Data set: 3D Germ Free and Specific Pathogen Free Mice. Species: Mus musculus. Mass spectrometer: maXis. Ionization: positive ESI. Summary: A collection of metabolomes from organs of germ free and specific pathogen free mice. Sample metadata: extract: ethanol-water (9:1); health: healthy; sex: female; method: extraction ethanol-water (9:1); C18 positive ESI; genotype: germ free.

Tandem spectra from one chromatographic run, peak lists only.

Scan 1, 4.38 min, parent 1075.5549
325.2212 20
352.2524 15
409.1937 14
457.8943 13
478.2567 14
480.2701 13
492.4496 13
499.2766 22
503.2183 12
538.2776 48
539.2738 17
539.3894 17
542.2457 30
560.2638 100
560.3932 13
560.6332 12
561.2621 38
561.3374 31
562.2569 14
621.2333 16
778.7601 13
811.8838 14
822.8749 15
857.8455 12
923.8149 14
947.7914 12
958.0697 19
998.3171 14
998.5056 20
1001.5040 16
1007.2115 14
1035.3335 14
1054.5618 14
1058.5781 13
1072.5551 13
1075.5430 34

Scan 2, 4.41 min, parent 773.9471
126.0223 28
155.1118 15
356.0717 11
395.0434 11
407.9561 10
451.2868 13
457.0269 11
458.7709 14
462.2663 9
463.2718 13
464.2794 16
480.2279 13
480.2785 100
481.2805 20
482.2862 20
484.1389 14
498.2889 29
499.2874 15
516.0070 12
516.3231 19
517.3038 11
518.3034 12
523.2843 9
554.2222 14
555.7581 10
560.2754 11
570.2141 10
580.6999 10
626.7000 10
656.2971 10
681.1188 10
683.1955 10
696.1942 9
696.7502 10
728.2126 10
772.2279 10

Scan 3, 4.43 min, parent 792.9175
63.9997 7
126.0187 10
212.8101 7
293.2269 7
304.1443 8
309.8772 8
335.1468 8
337.2535 10
406.2997 8
462.2642 21
464.2667 7
476.1506 7
480.2775 100
480.4893 7
481.2773 40
482.2784 10
482.3692 10
484.2833 7
498.2875 10
498.3583 8
499.3196 8
500.2898 7
516.2929 9
518.2296 8
518.3063 8
520.2807 20
521.2629 7
533.3269 9
538.2831 47
539.2939 26
540.3063 7
554.2572 9
560.2738 10
572.2571 8
594.9122 7
765.8860 11

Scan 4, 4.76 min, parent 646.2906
126.0300 9
145.0747 21
173.1322 12
202.1055 8
203.1185 9
222.1253 8
231.1474 13
270.0760 11
282.2381 15
308.0809 8
319.2440 13
337.2475 10
338.2614 9
339.2749 10
357.1461 8
394.2611 9
430.2131 8
462.2043 17
462.2726 8
480.2791 9
485.2325 11
519.1903 10
541.3022 9
554.2403 100
554.3246 9
555.2680 10
556.2357 19
557.2390 9
557.2579 8
558.2343 11
570.2372 8
572.2517 8
573.2650 11
574.2839 10
600.2372 9
629.1900 8

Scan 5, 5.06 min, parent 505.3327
121.0962 9
140.0715 7
149.0278 9
150.9999 12
184.0760 10
185.9579 6
209.0999 6
214.1488 7
229.0397 7
235.0868 7
236.0814 10
240.0656 7
244.9005 11
252.1202 9
267.1341 9
274.9094 6
296.9896 8
297.2192 9
298.9146 8
317.0457 8
325.1993 14
333.8376 6
335.3248 10
336.0022 12
337.0597 7
339.1175 10
339.2200 11
371.8771 8
392.7508 10
410.6824 11
415.1741 9
431.4592 7
445.8890 8
449.9403 10
460.2277 7
505.3326 100

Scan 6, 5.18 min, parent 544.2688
98.0955 9
102.0525 13
113.1083 12
123.0620 13
188.9846 8
225.0115 7
228.9828 9
243.1681 10
263.9696 11
288.1905 9
290.1849 8
314.9789 7
335.9515 8
336.8995 9
373.1819 8
378.8830 11
384.0622 8
386.4617 14
389.1432 13
395.1698 9
395.4702 12
413.3297 10
417.1251 10
430.7498 8
447.0193 12
447.1706 7
449.1485 10
460.1770 9
465.2997 8
487.0431 8
505.2268 13
507.4928 12
526.2351 10
539.2698 8
542.2606 12
544.2652 100

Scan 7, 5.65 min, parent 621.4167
129.1039 10
146.9773 14
173.0173 12
202.1199 11
219.0640 14
227.1249 11
251.0580 11
282.9102 9
295.3104 15
321.8495 12
334.2777 18
347.8119 10
368.0274 14
369.2564 8
369.8334 10
381.2121 10
383.0034 13
393.1927 11
410.2278 12
412.9419 13
427.9367 8
430.8571 11
438.1497 9
499.2397 9
513.9952 10
516.2104 11
516.3098 11
519.2227 9
520.1743 9
527.0701 9
535.9929 9
541.0117 13
557.2683 8
615.6620 9
618.2098 10
621.4195 100

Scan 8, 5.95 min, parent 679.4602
110.0763 19
128.9842 12
136.0614 13
164.9149 15
174.1751 11
184.0764 14
207.1646 12
210.9181 12
224.9581 15
225.1609 15
231.0965 11
273.9977 13
300.9325 12
301.0877 12
323.1421 13
325.2251 13
361.1540 12
371.2763 11
376.9126 14
381.1663 12
396.0955 11
397.1327 17
408.2376 13
409.2383 17
415.0171 18
447.3393 14
455.1341 13
459.2058 13
503.1608 11
522.2578 15
587.2865 12
595.4510 12
621.1991 16
644.9050 15
676.1432 11
679.4604 100

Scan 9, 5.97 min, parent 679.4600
154.9511 11
225.0267 11
260.1214 9
274.8836 10
285.0039 13
296.8751 9
331.1561 9
357.3449 12
366.0588 11
375.2358 13
375.9909 15
380.9679 9
402.8376 9
411.0378 9
415.1467 9
420.7874 11
432.8114 12
441.1427 13
456.1524 11
470.9171 13
472.8905 10
483.2389 10
495.1048 12
520.8505 12
530.0457 12
563.0273 9
563.2584 10
583.8568 12
617.1465 9
619.8374 11
623.1130 10
637.1093 9
647.0573 9
648.1650 10
658.3874 10
679.4567 100

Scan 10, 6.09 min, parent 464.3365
93.0702 15
97.9931 11
109.1043 15
121.1029 8
124.9946 13
145.0999 12
146.1086 15
157.0464 7
171.0983 10
174.0386 13
184.0717 100
188.9491 11
193.1721 8
197.0706 14
209.0484 18
229.0971 13
234.9652 11
243.1805 15
268.0937 15
285.2386 8
295.1601 12
302.2060 8
302.9252 11
324.1753 12
332.8001 10
343.2117 10
345.1441 10
347.2004 13
357.1642 9
385.8250 10
391.1810 8
398.0003 10
401.1911 9
424.1495 9
445.0881 10
445.1469 8

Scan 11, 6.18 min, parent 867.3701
105.1113 5
126.0502 5
284.0445 5
309.2405 4
320.9406 5
336.8081 5
365.2031 4
366.1153 4
388.6608 5
395.8022 5
418.3722 5
437.1918 6
438.1910 5
441.2422 5
444.9956 4
453.0408 8
453.1687 100
453.2336 11
453.2990 7
454.1689 42
455.1648 22
456.1729 5
457.2095 5
459.1370 5
463.2351 4
464.2710 6
476.9297 5
537.3971 5
543.1448 4
548.9977 7
577.3562 5
643.2593 5
645.2523 6
712.8878 5
764.9807 5
789.1452 5

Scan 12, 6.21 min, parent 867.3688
104.1070 4
268.2401 3
292.0672 3
293.2574 5
335.8968 3
371.3563 4
372.3337 3
376.9353 4
391.1534 3
392.0070 3
421.1743 3
436.1172 3
437.1955 5
438.0164 4
439.1945 4
440.6663 3
447.1916 3
452.9267 4
453.0960 6
453.1679 100
453.2498 4
454.0796 5
454.1724 31
454.2349 4
455.1630 19
455.2194 4
456.1626 3
457.2336 3
496.2947 4
677.7922 3
683.2838 3
755.0292 3
804.9994 3
805.4111 3
827.0081 3
836.0304 3
